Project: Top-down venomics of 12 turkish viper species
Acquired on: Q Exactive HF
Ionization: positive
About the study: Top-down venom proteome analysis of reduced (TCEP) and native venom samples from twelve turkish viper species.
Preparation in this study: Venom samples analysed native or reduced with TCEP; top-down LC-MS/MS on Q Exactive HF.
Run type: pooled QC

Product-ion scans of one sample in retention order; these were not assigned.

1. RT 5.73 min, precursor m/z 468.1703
(74.0969;5)
(223.9457;6)
(232.0289;4)
(250.1465;11)
(282.1364;45)
(404.2135;4)
(468.1690;100)

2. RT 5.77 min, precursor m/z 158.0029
(53.0393;5)
(63.0028;3)
(72.0814;4)
(75.9359;3)
(78.9976;16)
(95.0495;2)
(97.0081;27)
(106.9923;39)
(113.0600;4)
(116.9621;4)
(125.0027;100)
(134.9724;4)
(148.0183;5)

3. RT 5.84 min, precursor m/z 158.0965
(53.0392;3)
(63.0026;2)
(72.0811;4)
(75.9360;3)
(78.9975;12)
(95.0494;2)
(97.0080;24)
(106.9923;34)
(113.0599;3)
(116.9618;4)
(125.0027;83)
(134.9724;3)
(141.0005;2)
(148.0183;3)
(158.0964;100)

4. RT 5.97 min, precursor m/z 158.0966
(53.0393;3)
(55.9350;3)
(63.0027;3)
(72.0814;4)
(75.9359;2)
(78.9976;14)
(95.0496;3)
(97.0081;27)
(106.9923;37)
(113.0601;4)
(116.9621;3)
(124.0280;2)
(125.0027;94)
(130.0078;2)
(134.9727;4)
(146.9616;2)
(148.0190;4)
(158.0965;100)

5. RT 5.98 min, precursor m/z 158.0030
(53.0392;4)
(63.0028;2)
(72.0812;4)
(75.9358;2)
(78.9976;13)
(95.0495;2)
(97.0081;29)
(106.9923;39)
(113.0602;5)
(116.9624;4)
(125.0027;100)
(134.9725;5)
(148.0184;4)

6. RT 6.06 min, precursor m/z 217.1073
(55.0549;15)
(80.9481;13)
(83.0498;29)
(89.0601;15)
(90.9769;5)
(101.0598;21)
(106.1296;5)
(111.0443;54)
(113.0594;5)
(127.0747;7)
(129.0542;12)
(155.0703;100)
(173.0809;74)
(199.0960;7)
(217.1059;67)

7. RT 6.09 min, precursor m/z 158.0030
(53.0393;4)
(63.0027;3)
(72.0815;4)
(78.9976;12)
(95.0497;2)
(97.0080;27)
(106.9923;38)
(113.0601;3)
(116.9622;4)
(125.0027;100)
(134.9725;3)
(141.0004;2)
(148.0185;4)

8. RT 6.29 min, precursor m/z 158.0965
(53.0392;3)
(63.0027;2)
(72.0812;3)
(75.9359;3)
(78.9976;14)
(97.0080;26)
(106.9923;36)
(113.0600;5)
(116.9620;4)
(125.0027;99)
(134.9724;3)
(141.0003;3)
(148.0186;5)
(158.0964;100)

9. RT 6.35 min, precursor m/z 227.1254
(90.9771;46)
(111.0163;3)
(113.9636;4)
(219.0974;15)
(227.1254;100)

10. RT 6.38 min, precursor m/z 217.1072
(55.0549;15)
(80.9481;20)
(83.0494;24)
(89.0602;10)
(101.0598;22)
(111.0444;72)
(125.0220;6)
(127.0759;9)
(129.0547;18)
(155.0705;100)
(173.0811;70)
(193.9464;8)
(202.0454;7)
(217.1053;53)

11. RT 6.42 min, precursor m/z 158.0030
(53.0393;2)
(63.0027;3)
(72.0814;3)
(75.9359;3)
(78.9976;13)
(95.0495;3)
(97.0081;24)
(106.9923;36)
(113.0599;3)
(116.9622;4)
(125.0027;100)
(134.9725;4)
(148.0188;4)

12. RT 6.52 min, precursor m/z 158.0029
(53.0391;2)
(72.0813;3)
(75.9357;3)
(78.9977;12)
(95.0493;2)
(97.0080;25)
(106.9923;34)
(113.0600;4)
(116.9619;2)
(125.0027;100)
(130.0083;2)
(134.9723;4)
(141.0005;2)
(148.0185;4)
